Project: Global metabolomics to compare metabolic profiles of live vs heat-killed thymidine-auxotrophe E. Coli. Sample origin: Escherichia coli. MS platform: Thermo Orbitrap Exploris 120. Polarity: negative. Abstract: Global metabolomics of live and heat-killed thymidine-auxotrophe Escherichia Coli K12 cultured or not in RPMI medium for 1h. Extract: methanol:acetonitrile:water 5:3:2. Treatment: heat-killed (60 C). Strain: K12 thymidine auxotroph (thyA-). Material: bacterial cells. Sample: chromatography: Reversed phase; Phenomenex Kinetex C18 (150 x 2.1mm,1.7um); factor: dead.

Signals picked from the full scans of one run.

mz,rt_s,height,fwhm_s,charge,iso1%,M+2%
402.974,37,1.0e5,2,-,-,-
402.938,37,1.0e5,2,-,-,-
648.947,37,1.0e5,1,-,-,-
432.948,37,1.0e5,2,-,-,-
738.999,37,1.0e5,1,-,-,-
336.930,37,9.8e4,5,-,-,-
320.935,37,9.8e4,2,-,-,-
418.950,37,9.7e4,2,-,-,-
806.987,37,9.7e4,1,-,-,-
590.906,37,9.6e4,2,-,-,-
446.982,37,9.5e4,1,-,-,-
851.013,37,9.4e4,1,-,-,-
446.964,37,9.4e4,2,-,-,-
124.002,37,8.8e4,2,-,-,-
682.937,37,8.3e4,2,-,-,-
338.937,37,7.5e4,1,-,-,-
528.967,37,7.0e4,1,-,-,-
500.936,37,6.8e4,3,-,-,-
500.954,37,6.4e4,2,-,-,-
119.024,37,5.9e4,43,-,-,-
586.955,37,5.9e4,5,-,-,-
730.950,37,5.4e4,1,-,-,-
345.016,38,7.3e5,2,1,10,7
508.985,38,7.0e5,1,1,19,-
262.976,38,6.8e5,2,-,-,-
413.003,38,5.7e5,2,1,7,-
701.023,38,5.5e5,1,-,-,-
633.035,38,5.3e5,1,-,-,-
590.989,38,5.1e5,1,-,-,-
560.978,38,4.5e5,2,1,14,-
427.019,38,4.1e5,2,-,-,-
120.032,38,4.0e5,4,-,-,-
672.992,38,3.7e5,1,-,-,-
478.975,38,3.1e5,2,-,-,-
495.006,38,3.1e5,2,-,-,-
642.981,38,3.0e5,2,-,-,-
628.965,38,2.9e5,2,-,-,-
546.962,38,2.9e5,2,-,-,-
494.970,38,2.8e5,1,-,-,-
330.964,38,2.8e5,2,-,-,-
388.984,38,2.8e5,2,-,-,-
574.994,38,2.7e5,1,1,24,-
492.991,38,2.7e5,2,-,-,-
464.959,38,2.7e5,2,-,-,-
398.988,38,2.6e5,5,-,-,-
412.967,38,2.6e5,2,-,-,-
509.022,38,2.6e5,1,1,15,-
576.973,38,2.4e5,1,-,-,-
724.984,38,2.4e5,1,-,-,-
710.969,38,2.4e5,1,-,-,-
470.988,38,2.4e5,2,-,-,-
769.010,38,2.0e5,1,-,-,-
614.950,38,1.9e5,2,-,-,-
656.997,38,1.9e5,1,-,-,-
658.976,38,1.8e5,1,-,-,-
93.021,38,1.7e5,21,-,-,-
317.977,38,1.7e5,7,1,26,-
696.953,38,1.6e5,2,-,-,-
686.924,38,1.5e5,2,-,-,-
618.937,38,1.5e5,2,-,-,-
783.026,38,1.4e5,1,-,-,-
676.978,38,1.3e5,1,-,-,-
484.941,38,1.3e5,2,-,-,-
399.980,38,1.3e5,2,-,-,-
778.956,38,1.3e5,1,-,-,-
432.966,38,1.3e5,1,-,-,-
634.994,38,1.3e5,1,-,-,-
456.972,38,1.2e5,2,-,-,-
485.003,38,1.2e5,1,-,-,-
577.009,38,1.1e5,1,-,-,-
514.951,38,1.1e5,1,-,-,-
768.927,38,1.1e5,1,-,-,-
672.908,38,9.9e4,1,-,-,-
185.043,38,9.3e4,2,-,-,-
744.965,38,9.0e4,1,-,-,-
467.967,38,8.8e4,3,-,-,-
600.970,38,8.4e4,2,-,-,-
118.016,38,8.4e4,26,-,-,-
682.974,38,8.3e4,1,-,-,-
740.979,38,8.2e4,1,-,-,-
480.954,38,7.8e4,2,-,-,-
764.940,38,7.8e4,3,-,-,-
644.960,38,7.8e4,2,-,-,-
591.025,38,7.5e4,1,-,-,-
860.959,38,7.5e4,1,-,-,-
481.983,38,6.6e4,2,-,-,-
484.977,38,6.1e4,1,-,-,-
562.957,38,5.9e4,2,-,-,-
497.002,38,5.7e4,1,-,-,-
846.943,38,5.6e4,1,-,-,-
562.993,38,5.4e4,4,-,-,-
165.077,38,6.5e5,2,-,-,-
396.972,38,3.6e5,2,-,-,-
248.997,38,3.2e5,6,-,-,-
403.000,38,2.7e5,2,-,-,-
268.942,38,2.4e5,5,-,-,-
320.997,38,1.9e5,2,-,-,-
328.984,38,1.6e5,6,-,-,-
306.956,38,1.3e5,3,-,-,-
374.969,38,1.2e5,2,-,-,-
388.959,38,1.1e5,2,-,-,-
98.025,38,1.0e5,3,-,-,-
538.975,38,1.0e5,1,-,-,-
668.958,38,8.9e4,2,-,-,-
620.978,38,8.3e4,1,-,-,-
518.967,38,7.7e4,2,-,-,-
524.959,38,7.5e4,1,-,-,-
442.956,38,7.1e4,2,-,-,-
127.997,38,6.6e4,2,-,-,-
453.952,38,6.5e4,4,-,-,-
263.013,38,3.8e5,5,-,-,-
84.991,38,3.7e5,3,-,-,-
532.947,38,1.7e5,5,-,-,-
306.982,38,1.4e5,2,-,-,-
246.960,38,1.1e5,4,-,-,-
600.934,38,9.9e4,5,-,-,-
211.082,38,7.6e4,1,-,-,-
384.966,38,7.5e4,3,-,-,-
562.936,38,5.8e4,3,-,-,-
654.941,38,5.8e4,1,-,-,-
644.939,38,5.6e4,2,-,-,-
494.949,38,5.3e4,1,-,-,-
316.948,38,5.3e4,3,-,-,-
156.991,38,3.0e5,4,-,-,-
336.043,38,1.8e5,1,-,-,-
303.961,38,1.4e5,8,-,-,-
248.961,38,1.3e5,5,-,-,-
142.975,38,1.1e5,6,-,-,-
385.964,38,9.0e4,5,-,-,-
418.933,38,8.2e4,2,-,-,-
299.006,38,6.8e4,6,-,-,-
318.974,38,5.4e4,7,-,-,-
284.991,38,5.3e4,6,-,-,-
166.994,39,4.4e5,3,-,-,-
302.963,39,9.5e4,8,-,-,-
434.010,39,2.2e5,1,-,-,-
448.025,39,1.5e5,1,-,-,-
163.061,39,1.4e5,2,-,-,-
209.067,39,1.0e5,1,-,-,-
103.040,39,5.2e5,1,-,-,-
396.033,39,3.4e5,1,-,-,-
410.048,39,2.9e5,1,-,-,-
187.098,39,2.8e5,1,-,-,-
203.092,39,2.2e5,1,-,-,-
257.064,39,1.4e5,1,-,-,-
254.926,39,1.2e5,6,-,-,-
85.029,39,1.1e5,2,-,-,-
271.080,39,1.1e5,1,-,-,-
478.036,39,1.0e5,1,-,-,-
246.017,39,1.0e5,1,-,-,-
158.939,39,9.7e4,4,-,-,-
137.036,39,9.3e4,1,-,-,-
127.004,39,8.9e4,5,-,-,-
111.020,39,6.0e4,2,-,-,-
97.041,39,5.5e4,4,-,-,-
182.046,40,8.5e4,1,-,-,-
370.957,40,6.2e4,5,-,-,-
466.975,40,8.7e4,5,-,-,-
171.027,40,8.5e4,4,-,-,-
316.979,40,1.3e5,7,-,-,-
518.931,40,1.2e5,6,-,-,-
436.964,40,7.2e4,4,-,-,-
285.083,40,5.5e4,2,-,-,-
100.934,40,7.5e5,4,-,-,-
166.994,40,4.8e5,4,-,-,-
316.984,40,3.7e5,6,1,8,-
134.047,40,2.2e5,3,-,-,-
302.969,40,2.0e5,5,-,-,-
234.981,40,1.7e5,6,-,-,-
121.030,40,1.5e5,5,-,-,-
129.976,40,8.3e4,4,-,-,-
312.095,40,7.4e4,2,-,-,-
115.921,41,4.4e5,4,-,-,-
450.944,41,1.5e5,6,1,16,-
239.078,41,1.0e5,3,-,-,-
101.934,41,8.9e4,4,-,-,-
131.944,41,8.3e4,4,-,-,-
382.956,41,2.4e5,6,-,-,-
384.973,41,1.6e5,4,-,-,-
490.936,41,8.3e4,4,-,-,-
572.939,41,7.7e4,3,-,-,-
116.929,41,6.5e5,2,-,-,-
246.981,41,2.5e5,5,1,8,-
436.928,41,9.7e4,5,-,-,-
422.949,41,9.2e4,4,-,-,-
504.952,41,8.3e4,4,-,-,-
504.915,41,5.7e4,4,-,-,-
220.966,41,5.6e4,5,-,-,-
288.953,41,5.3e4,5,-,-,-
152.978,41,1.5e5,6,-,-,-
121.030,41,1.1e5,2,-,-,-
476.921,41,5.3e4,3,-,-,-
314.969,42,2.3e5,6,-,-,-
340.945,42,1.1e5,3,-,-,-
232.966,42,3.9e5,5,-,-,-
300.953,42,2.2e5,5,-,-,-
368.940,42,1.8e5,5,-,-,-
354.961,42,9.6e4,5,-,-,-
132.923,42,8.7e4,7,-,-,-
258.942,42,8.5e4,4,-,-,-
286.937,42,8.2e4,5,-,-,-
408.933,42,7.0e4,4,-,-,-
354.925,42,5.4e4,5,-,-,-
218.950,42,2.2e5,5,-,-,-
272.958,42,1.3e5,4,-,-,-
84.991,43,5.0e5,5,-,-,-
159.939,43,1.9e5,2,-,-,-
190.955,43,1.4e5,4,-,-,-
161.936,43,7.5e4,2,-,-,-
100.986,43,5.7e4,4,-,-,-
126.965,43,5.7e5,3,-,-,-
120.032,43,4.0e5,9,-,-,-
238.913,43,9.7e4,2,-,-,-
162.931,43,6.8e4,2,-,-,-
97.041,43,5.4e4,7,-,-,-
286.974,44,7.0e4,4,-,-,-
99.006,44,5.5e5,2,-,-,-
204.971,44,1.6e5,4,-,-,-
117.929,44,1.8e5,3,-,-,-
162.960,44,5.6e4,4,-,-,-
195.906,44,1.2e5,3,1,10,-
114.934,44,9.3e4,27,-,-,-
117.929,45,2.0e5,1,-,-,-
134.895,45,4.2e5,1,-,-,-
89.024,46,1.5e5,1,-,-,-
118.927,46,5.9e4,4,-,-,-
112.986,47,2.5e5,3,-,-,-
94.981,47,1.0e5,29,-,-,-
117.929,47,1.8e5,2,-,-,-
201.026,47,9.8e4,30,-,-,-
174.992,47,7.6e4,55,-,-,-
89.024,48,1.5e5,4,-,-,-
117.929,48,1.8e5,1,-,-,-
121.030,48,7.4e4,4,-,-,-
193.963,48,5.3e4,53,-,-,-
158.893,48,9.4e4,7,-,-,-
127.001,49,4.4e5,2,-,-,-
117.929,49,2.0e5,3,-,-,-
112.986,49,2.0e5,2,-,-,-
194.906,50,2.7e5,1,-,-,-
147.959,50,8.1e4,6,-,-,-
134.895,50,4.2e5,2,-,-,-
120.032,50,3.3e5,2,-,-,-
98.025,50,7.9e4,4,-,-,-
194.906,51,2.5e5,2,-,-,-
84.991,52,7.2e4,49,-,-,-
121.030,52,7.8e4,2,-,-,-
83.025,52,2.4e5,1,-,-,-
117.929,52,1.8e5,2,-,-,-
328.045,52,1.1e5,6,1,15,-
207.942,52,6.6e4,12,-,-,-
134.895,53,5.7e5,6,-,-,-
174.955,53,1.8e5,14,1,6,-
136.892,53,1.8e5,16,-,-,-
159.894,53,1.7e5,42,-,-,-
188.972,53,1.1e5,9,-,-,-
120.032,53,3.5e5,4,-,-,-
89.024,53,1.5e5,4,-,-,-
160.977,53,5.8e4,57,-,-,-
127.001,53,4.1e5,4,-,-,-
112.015,53,8.7e4,8,-,-,-
103.040,53,2.0e5,1,-,-,-
116.972,53,1.3e5,2,-,-,-
83.025,54,2.8e5,2,-,-,-
68.014,54,1.3e5,9,-,-,-
126.965,54,5.6e5,9,-,-,-
112.986,54,2.0e5,5,-,-,-
121.030,54,6.9e4,1,-,-,-
221.958,54,2.9e5,18,-,-,-
147.959,54,8.6e4,7,-,-,-
118.927,54,5.6e4,6,-,-,-
188.972,55,1.1e5,2,-,-,-
194.906,55,2.5e5,4,-,-,-
117.929,55,1.9e5,4,-,-,-
126.965,55,5.5e5,4,-,-,-
156.895,55,1.4e5,6,-,-,-
164.896,56,1.0e5,60,-,-,-
194.906,56,2.1e5,2,-,-,-
127.001,57,3.8e5,2,-,-,-
156.895,57,1.3e5,2,-,-,-
161.894,57,9.4e4,45,-,-,-
103.040,57,2.2e5,4,-,-,-
89.024,57,1.4e5,1,-,-,-
158.893,57,8.5e4,2,-,-,-
98.025,58,9.8e4,13,-,-,-
109.041,58,5.9e4,5,-,-,-
194.906,58,2.0e5,2,-,-,-
112.986,58,2.0e5,4,-,-,-
188.972,58,1.3e5,5,-,-,-
127.001,59,3.7e5,2,-,-,-
103.040,59,2.3e5,3,-,-,-
117.929,59,1.8e5,2,-,-,-
158.893,59,8.9e4,2,-,-,-
89.024,60,1.5e5,2,-,-,-
112.986,60,2.0e5,1,-,-,-
96.970,60,2.0e5,2,-,-,-
156.895,60,1.3e5,4,-,-,-
194.906,61,2.1e5,3,-,-,-
118.016,61,6.7e4,8,-,-,-
127.001,61,3.6e5,2,-,-,-
103.040,61,2.1e5,2,-,-,-
112.986,61,2.0e5,2,-,-,-
158.893,61,9.0e4,4,-,-,-
126.965,62,5.6e5,6,-,-,-
117.929,62,1.7e5,3,-,-,-
109.041,62,6.4e4,9,-,-,-
120.032,62,3.5e5,12,-,-,-
83.025,62,3.2e5,11,-,-,-
68.014,62,1.6e5,10,-,-,-
177.968,63,4.3e5,27,-,-,-
194.906,63,2.2e5,2,-,-,-
96.970,63,1.8e5,4,-,-,-
141.017,63,5.9e5,2,-,-,-
89.024,63,1.4e5,2,-,-,-
93.021,64,1.5e5,22,-,-,-
188.972,64,1.3e5,4,-,-,-
112.986,64,2.1e5,1,-,-,-
194.906,64,2.0e5,1,-,-,-
117.929,65,1.8e5,4,-,-,-
89.024,65,1.5e5,3,-,-,-
127.001,65,3.8e5,3,-,-,-
121.030,65,7.6e4,9,-,-,-
136.892,65,1.6e5,2,-,-,-
102.957,65,7.8e4,10,-,-,-
194.906,66,2.1e5,5,-,-,-
103.040,66,2.0e5,3,-,-,-
188.972,66,1.3e5,2,-,-,-
112.986,66,2.1e5,4,-,-,-
112.015,66,8.8e4,16,-,-,-
126.965,67,5.5e5,4,-,-,-
89.024,67,1.5e5,2,-,-,-
101.024,67,1.4e5,14,-,-,-
141.017,67,5.8e5,6,-,-,-
83.025,67,2.9e5,5,-,-,-
68.014,67,1.4e5,4,-,-,-
156.895,67,1.2e5,2,-,-,-
98.025,67,1.0e5,4,-,-,-
158.893,67,9.2e4,8,-,-,-
121.030,67,8.3e4,2,-,-,-
188.972,68,1.3e5,8,-,-,-
127.001,68,3.6e5,2,-,-,-
89.024,68,1.4e5,2,-,-,-
121.030,69,7.1e4,3,-,-,-
109.041,69,5.3e4,5,-,-,-
103.040,69,2.0e5,1,-,-,-
75.009,70,1.3e5,18,-,-,-
117.929,70,1.7e5,5,1,10,-
114.934,70,8.0e4,8,-,-,-
194.906,70,2.1e5,3,-,-,-
126.965,70,5.6e5,6,-,-,-
112.986,71,2.0e5,3,-,-,-
156.895,71,1.2e5,3,-,-,-
98.025,71,9.5e4,3,-,-,-
102.957,71,7.4e4,7,-,-,-
134.895,71,4.0e5,1,-,-,-
89.024,71,1.4e5,2,-,-,-
158.893,71,7.8e4,2,-,-,-
112.986,72,2.0e5,1,-,-,-
103.040,72,2.1e5,4,-,-,-
117.929,73,1.6e5,2,-,-,-
112.015,73,8.8e4,4,-,-,-
147.959,73,8.7e4,29,-,-,-
127.001,73,3.6e5,4,-,-,-
194.906,73,2.0e5,1,-,-,-
89.024,74,1.5e5,3,-,-,-
68.014,74,1.3e5,5,-,-,-
158.893,74,8.3e4,4,-,-,-
75.009,74,1.1e5,4,-,-,-
98.025,74,1.0e5,5,-,-,-
217.003,74,4.2e5,36,-,-,-
177.968,74,4.4e5,7,-,-,-
117.929,74,1.7e5,1,-,-,-
194.906,75,2.0e5,2,-,-,-
141.017,75,5.8e5,3,-,-,-
188.972,75,1.4e5,9,-,-,-
121.030,75,8.3e4,6,-,-,-
126.965,75,5.7e5,2,-,-,-
103.040,75,2.1e5,2,-,-,-
117.929,75,1.7e5,2,-,-,-
143.916,75,1.2e5,28,-,-,-
66.010,76,1.6e5,15,-,-,-
112.015,76,9.1e4,3,-,-,-
89.024,76,1.5e5,2,-,-,-
118.016,76,6.7e4,24,-,-,-
194.906,77,2.1e5,2,-,-,-
112.986,77,2.0e5,2,-,-,-
103.040,77,2.0e5,4,-,-,-
98.025,77,1.1e5,1,-,-,-
158.893,77,8.4e4,2,-,-,-
117.929,77,1.7e5,2,-,-,-
116.972,77,1.2e5,10,-,-,-
134.895,77,3.6e5,2,-,-,-
156.895,78,1.2e5,3,-,-,-
121.030,78,7.3e4,6,-,-,-
127.001,78,3.4e5,4,-,-,-
112.015,78,8.8e4,2,-,-,-
177.968,78,4.5e5,11,-,-,-
89.024,78,1.5e5,1,-,-,-
194.906,78,2.0e5,2,-,-,-
117.929,79,1.8e5,3,-,-,-
